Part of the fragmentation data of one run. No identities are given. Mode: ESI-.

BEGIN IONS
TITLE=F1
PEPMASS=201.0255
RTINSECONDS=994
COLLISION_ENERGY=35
59.0135 100
66.9570 9
165.1450 9
END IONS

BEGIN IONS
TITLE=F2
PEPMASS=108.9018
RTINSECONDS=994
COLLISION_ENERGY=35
62.5569 97
62.9378 91
71.1861 94
71.5732 100
79.0007 97
84.3125 88
95.8801 95
END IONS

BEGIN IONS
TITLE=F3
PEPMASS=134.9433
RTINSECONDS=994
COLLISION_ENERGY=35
54.9933 60
59.0134 100
99.9250 67
122.0205 70
130.8744 51
132.0764 57
END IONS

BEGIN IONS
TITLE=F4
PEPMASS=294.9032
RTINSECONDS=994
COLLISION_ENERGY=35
59.0135 100
108.0210 9
132.0341 10
147.8901 10
162.9944 10
175.0405 9
269.1612 10
END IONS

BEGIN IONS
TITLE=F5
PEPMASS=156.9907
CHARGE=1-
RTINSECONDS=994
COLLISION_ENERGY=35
59.0135 100
END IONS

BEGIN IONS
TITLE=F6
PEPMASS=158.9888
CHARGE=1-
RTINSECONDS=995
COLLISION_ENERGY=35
59.0135 100
60.0168 3
61.0176 5
END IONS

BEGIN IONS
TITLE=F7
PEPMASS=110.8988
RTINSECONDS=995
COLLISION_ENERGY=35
75.9577 100
79.8997 100
96.1264 92
104.0315 91
END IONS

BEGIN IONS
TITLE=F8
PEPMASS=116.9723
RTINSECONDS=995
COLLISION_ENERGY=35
59.0134 100
70.4140 30
88.2875 26
94.9433 26
99.9254 31
102.5000 34
103.7335 29
END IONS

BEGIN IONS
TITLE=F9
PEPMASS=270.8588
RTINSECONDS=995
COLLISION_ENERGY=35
55.8785 76
57.9716 77
58.0287 74
59.0134 100
64.6290 84
79.7347 79
85.5145 80
137.3893 88
175.6025 74
END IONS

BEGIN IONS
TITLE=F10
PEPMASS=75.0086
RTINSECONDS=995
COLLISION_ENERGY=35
55.9910 34
57.0884 30
60.2090 35
60.4695 32
64.5646 44
65.3228 35
67.7813 34
71.4694 38
72.3532 34
75.0082 100
END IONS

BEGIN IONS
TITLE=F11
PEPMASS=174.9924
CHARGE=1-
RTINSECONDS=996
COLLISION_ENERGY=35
59.0135 100
63.9916 18
73.0536 18
151.8399 20
156.9649 19
END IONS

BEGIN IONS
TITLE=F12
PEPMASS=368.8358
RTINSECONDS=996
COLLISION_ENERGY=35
51.3829 46
51.8475 45
54.4369 43
59.0135 49
66.2429 43
69.3595 44
75.9309 46
85.3840 44
104.4949 43
173.5442 100
179.2913 45
277.4133 52
330.5212 42
END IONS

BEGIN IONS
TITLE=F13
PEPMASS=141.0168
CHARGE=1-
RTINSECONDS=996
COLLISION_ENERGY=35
59.0135 100
END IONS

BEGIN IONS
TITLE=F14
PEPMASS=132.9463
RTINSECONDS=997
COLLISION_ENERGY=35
51.9612 18
53.0802 18
59.0134 100
65.8816 19
95.9306 18
END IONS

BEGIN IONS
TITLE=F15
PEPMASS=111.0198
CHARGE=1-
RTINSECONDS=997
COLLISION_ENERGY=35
50.7695 39
57.7669 33
60.5172 34
99.9791 42
101.7199 36
102.3007 41
111.0195 100
END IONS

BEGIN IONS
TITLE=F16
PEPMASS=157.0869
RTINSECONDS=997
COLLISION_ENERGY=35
59.0135 100
END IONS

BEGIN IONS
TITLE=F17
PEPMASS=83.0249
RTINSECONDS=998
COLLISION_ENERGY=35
57.7071 65
61.7606 70
77.6071 66
83.0245 100
END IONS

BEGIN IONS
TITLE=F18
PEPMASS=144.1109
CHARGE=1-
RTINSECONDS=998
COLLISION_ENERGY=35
55.2748 61
61.9879 100
65.7588 71
75.7175 75
78.7612 78
140.4310 62
END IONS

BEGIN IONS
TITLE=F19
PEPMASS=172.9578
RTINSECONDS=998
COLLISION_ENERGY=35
57.9931 43
59.0135 46
70.8885 43
126.1024 43
154.9469 100
END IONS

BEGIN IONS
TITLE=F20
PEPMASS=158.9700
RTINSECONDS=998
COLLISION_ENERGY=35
59.0135 100
60.0168 3
61.0176 7
149.9895 2
150.0143 2
END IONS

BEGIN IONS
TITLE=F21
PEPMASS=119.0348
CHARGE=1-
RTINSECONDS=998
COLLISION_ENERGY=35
59.0135 100
END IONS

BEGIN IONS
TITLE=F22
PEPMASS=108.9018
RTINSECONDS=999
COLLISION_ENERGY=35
54.6572 80
57.1644 74
60.5233 79
60.5252 87
73.0344 88
82.1542 77
84.3277 98
85.7243 89
90.0870 76
96.9678 100
END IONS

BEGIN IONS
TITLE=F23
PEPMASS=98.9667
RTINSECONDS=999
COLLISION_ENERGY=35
50.2421 22
52.1594 25
56.4113 26
57.4555 24
57.5751 29
59.6289 23
60.9927 100
67.1311 28
69.2605 24
82.0061 32
END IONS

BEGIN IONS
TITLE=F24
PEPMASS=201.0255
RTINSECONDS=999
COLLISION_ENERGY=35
59.0135 100
62.0415 11
65.0315 11
101.8850 13
END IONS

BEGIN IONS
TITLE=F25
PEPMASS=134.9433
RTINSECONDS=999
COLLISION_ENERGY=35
59.0135 88
60.0615 50
99.9254 100
END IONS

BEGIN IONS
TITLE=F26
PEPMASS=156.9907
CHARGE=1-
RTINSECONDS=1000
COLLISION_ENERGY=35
59.0135 100
END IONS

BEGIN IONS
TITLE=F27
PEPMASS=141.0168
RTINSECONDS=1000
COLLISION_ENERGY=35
59.0135 100
END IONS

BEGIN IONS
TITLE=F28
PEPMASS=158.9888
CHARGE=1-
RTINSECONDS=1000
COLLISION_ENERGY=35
59.0135 100
60.0167 3
61.0176 5
END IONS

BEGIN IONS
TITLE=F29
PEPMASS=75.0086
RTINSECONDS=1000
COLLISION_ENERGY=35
55.4898 33
55.4916 24
55.8871 26
62.4586 26
67.4128 24
75.0083 100
END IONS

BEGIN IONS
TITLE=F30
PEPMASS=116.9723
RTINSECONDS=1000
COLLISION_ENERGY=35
59.0133 100
59.1187 29
70.2663 34
76.6578 29
77.5756 31
END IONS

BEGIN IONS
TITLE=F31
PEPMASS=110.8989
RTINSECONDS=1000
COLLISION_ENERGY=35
55.4665 85
55.7836 100
57.2356 98
59.7941 87
END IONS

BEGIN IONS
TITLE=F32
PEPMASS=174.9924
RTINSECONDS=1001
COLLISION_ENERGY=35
59.0135 100
94.9785 13
132.9815 17
147.8507 13
END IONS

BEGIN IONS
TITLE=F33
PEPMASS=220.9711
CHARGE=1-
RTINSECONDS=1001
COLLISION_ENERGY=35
59.0134 100
74.9321 37
83.0372 43
165.0003 43
165.8226 44
END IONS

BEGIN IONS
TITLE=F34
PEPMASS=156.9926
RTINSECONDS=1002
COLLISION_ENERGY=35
59.0135 100
END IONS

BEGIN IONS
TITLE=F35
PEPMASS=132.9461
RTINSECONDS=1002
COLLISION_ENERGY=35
58.7944 15
59.0135 100
69.0148 15
72.5237 17
85.7002 17
86.3547 17
92.7916 15
96.2759 15
100.5991 19
103.9728 16
106.3635 17
106.7620 17
END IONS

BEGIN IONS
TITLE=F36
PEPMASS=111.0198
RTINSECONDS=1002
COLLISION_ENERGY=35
50.4910 49
51.2355 44
54.0241 40
54.7355 42
66.2738 42
80.3316 48
81.2964 53
86.7753 46
87.4306 40
111.0196 100
END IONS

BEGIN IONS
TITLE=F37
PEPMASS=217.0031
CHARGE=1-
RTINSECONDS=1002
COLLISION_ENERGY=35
59.0135 100
74.9634 7
174.9919 26
217.0022 8
END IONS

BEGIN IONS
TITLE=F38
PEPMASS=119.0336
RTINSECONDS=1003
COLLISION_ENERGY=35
59.0135 100
END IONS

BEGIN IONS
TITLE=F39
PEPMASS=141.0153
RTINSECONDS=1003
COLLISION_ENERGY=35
59.0135 100
END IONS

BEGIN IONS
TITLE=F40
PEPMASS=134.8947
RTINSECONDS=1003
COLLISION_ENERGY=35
51.3058 53
59.0134 90
90.4109 51
102.4350 50
124.4497 48
126.2127 53
134.8942 100
END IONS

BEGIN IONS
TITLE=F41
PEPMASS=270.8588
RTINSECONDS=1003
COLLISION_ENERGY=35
59.0134 100
76.9323 58
82.1175 62
98.8908 51
133.1321 50
150.0022 64
150.0083 60
188.9880 66
243.8585 57
END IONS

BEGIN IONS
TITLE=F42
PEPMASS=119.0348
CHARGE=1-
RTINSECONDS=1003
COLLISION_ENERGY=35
59.0135 100
END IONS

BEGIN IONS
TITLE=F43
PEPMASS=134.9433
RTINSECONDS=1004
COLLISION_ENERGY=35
59.0133 100
59.0692 55
92.0248 71
END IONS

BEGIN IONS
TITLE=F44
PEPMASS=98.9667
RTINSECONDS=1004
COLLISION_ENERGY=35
59.0134 25
60.9928 100
69.0250 21
82.0116 21
END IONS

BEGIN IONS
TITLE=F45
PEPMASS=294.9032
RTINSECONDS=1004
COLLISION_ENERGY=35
59.0135 100
83.0452 13
89.9078 13
177.1344 14
241.9147 13
270.3105 13
END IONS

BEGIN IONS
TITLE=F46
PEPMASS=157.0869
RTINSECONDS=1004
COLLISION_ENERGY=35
59.0135 100
END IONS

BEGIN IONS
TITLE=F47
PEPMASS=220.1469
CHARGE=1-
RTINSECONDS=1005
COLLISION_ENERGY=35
58.0528 30
59.0134 67
63.9503 29
66.0884 31
98.9097 34
126.0299 32
166.9839 47
185.1128 27
205.1229 31
220.1467 100
END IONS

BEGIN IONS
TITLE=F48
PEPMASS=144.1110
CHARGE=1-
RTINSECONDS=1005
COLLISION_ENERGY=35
61.9878 100
65.3620 84
67.7493 69
80.4528 82
106.3232 70
106.5035 77
124.9146 72
138.7982 76
END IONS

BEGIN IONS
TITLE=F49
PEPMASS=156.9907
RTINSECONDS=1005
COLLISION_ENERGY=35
59.0135 100
END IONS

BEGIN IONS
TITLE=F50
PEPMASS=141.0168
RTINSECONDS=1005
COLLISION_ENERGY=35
59.0135 100
END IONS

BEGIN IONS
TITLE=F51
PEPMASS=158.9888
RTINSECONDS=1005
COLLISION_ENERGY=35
59.0135 100
60.0167 3
60.9927 2
61.0176 7
125.0838 2
END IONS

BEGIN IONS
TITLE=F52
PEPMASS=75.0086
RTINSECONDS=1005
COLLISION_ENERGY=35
53.6332 23
57.4712 25
57.8961 26
63.0948 29
65.8565 24
71.8564 32
75.0082 100
END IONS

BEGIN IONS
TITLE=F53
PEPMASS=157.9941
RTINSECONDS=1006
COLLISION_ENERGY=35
51.6623 2
59.0135 100
60.0169 28
139.3632 2
END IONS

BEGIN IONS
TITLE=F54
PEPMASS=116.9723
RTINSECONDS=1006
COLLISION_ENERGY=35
59.0133 100
71.0500 30
73.0290 49
74.1043 30
75.0083 35
99.9253 35
END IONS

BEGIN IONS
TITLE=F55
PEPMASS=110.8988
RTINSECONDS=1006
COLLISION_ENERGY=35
56.7834 81
58.2931 76
59.9052 89
72.6182 90
72.7234 93
77.6784 79
96.5560 100
101.6555 73
END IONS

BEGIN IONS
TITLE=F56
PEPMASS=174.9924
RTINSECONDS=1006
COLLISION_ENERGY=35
59.0135 100
65.9203 16
74.0001 22
81.0666 21
119.8716 19
END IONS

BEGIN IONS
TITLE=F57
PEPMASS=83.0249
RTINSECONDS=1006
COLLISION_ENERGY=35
51.0495 56
57.9206 54
57.9980 56
83.0245 100
END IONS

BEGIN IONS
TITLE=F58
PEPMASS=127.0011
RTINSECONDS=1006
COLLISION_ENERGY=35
59.0134 100
86.0629 24
93.9331 21
108.8870 20
END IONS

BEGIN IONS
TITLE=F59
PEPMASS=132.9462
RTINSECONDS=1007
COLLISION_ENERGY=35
50.7800 18
52.6672 19
59.0135 100
60.7994 17
65.5673 17
70.0020 21
73.2403 16
77.2125 18
83.4936 16
95.8062 16
END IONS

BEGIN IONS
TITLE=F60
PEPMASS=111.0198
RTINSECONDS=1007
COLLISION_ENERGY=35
58.3259 39
63.6107 45
64.7467 40
65.6902 41
88.7039 50
92.7222 45
93.0874 46
99.4305 43
103.9786 42
111.0195 100
END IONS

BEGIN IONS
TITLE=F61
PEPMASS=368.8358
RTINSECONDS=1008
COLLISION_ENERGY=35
59.0134 100
80.0539 79
86.9428 73
87.9288 63
101.9583 71
116.9717 89
137.0972 78
141.1363 74
167.8234 74
326.6504 87
END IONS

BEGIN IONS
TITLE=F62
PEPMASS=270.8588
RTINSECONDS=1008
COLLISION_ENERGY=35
61.9928 83
93.0821 100
113.9327 92
123.9833 88
236.1914 93
END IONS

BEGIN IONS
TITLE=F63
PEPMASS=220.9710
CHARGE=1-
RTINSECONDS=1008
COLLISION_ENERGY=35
54.0524 40
58.0192 39
59.0134 67
64.0899 36
78.9183 55
166.9830 100
END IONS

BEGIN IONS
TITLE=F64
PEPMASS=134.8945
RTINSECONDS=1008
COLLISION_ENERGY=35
59.0133 100
67.8801 34
99.9251 55
102.0292 40
111.9938 35
134.8942 84
END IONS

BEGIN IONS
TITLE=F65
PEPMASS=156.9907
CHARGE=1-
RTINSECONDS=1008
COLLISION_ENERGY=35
59.0135 100
END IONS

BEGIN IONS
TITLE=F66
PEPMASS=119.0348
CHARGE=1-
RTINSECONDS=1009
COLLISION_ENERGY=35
59.0135 100
END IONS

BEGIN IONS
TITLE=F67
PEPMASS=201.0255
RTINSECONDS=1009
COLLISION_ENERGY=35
59.0135 100
60.3261 10
75.1403 11
121.2787 9
END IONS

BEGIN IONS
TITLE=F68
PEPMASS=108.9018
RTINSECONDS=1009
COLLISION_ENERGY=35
51.8499 88
52.2941 81
59.8298 100
65.3323 86
76.1668 86
79.0245 88
79.7490 90
98.0421 91
END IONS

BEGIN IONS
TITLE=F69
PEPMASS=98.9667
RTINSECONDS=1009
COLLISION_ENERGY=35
59.0134 24
60.9926 100
64.6316 20
64.9982 23
76.3011 25
80.2716 22
END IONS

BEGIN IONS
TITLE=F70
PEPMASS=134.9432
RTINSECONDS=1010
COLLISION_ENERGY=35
54.0771 39
59.0135 100
99.9254 61
110.0973 46
END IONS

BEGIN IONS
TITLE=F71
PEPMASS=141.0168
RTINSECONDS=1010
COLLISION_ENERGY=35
59.0135 100
END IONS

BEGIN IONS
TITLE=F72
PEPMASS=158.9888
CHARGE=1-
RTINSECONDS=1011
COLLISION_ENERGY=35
59.0135 100
60.0167 3
61.0176 6
END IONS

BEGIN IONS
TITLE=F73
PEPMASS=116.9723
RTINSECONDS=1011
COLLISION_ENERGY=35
55.9137 29
59.0134 100
73.0290 61
102.0865 28
END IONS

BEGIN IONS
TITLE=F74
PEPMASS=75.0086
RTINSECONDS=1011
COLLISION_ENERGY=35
50.9113 39
54.2825 32
55.6665 35
61.9815 30
70.3006 34
75.0082 100
END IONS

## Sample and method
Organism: Vibrio cholerae
Instrument: Thermo Fusion Orbitrap
Method: hilic neg
Material: bacterial cells
Strain: N16961 background
Sample: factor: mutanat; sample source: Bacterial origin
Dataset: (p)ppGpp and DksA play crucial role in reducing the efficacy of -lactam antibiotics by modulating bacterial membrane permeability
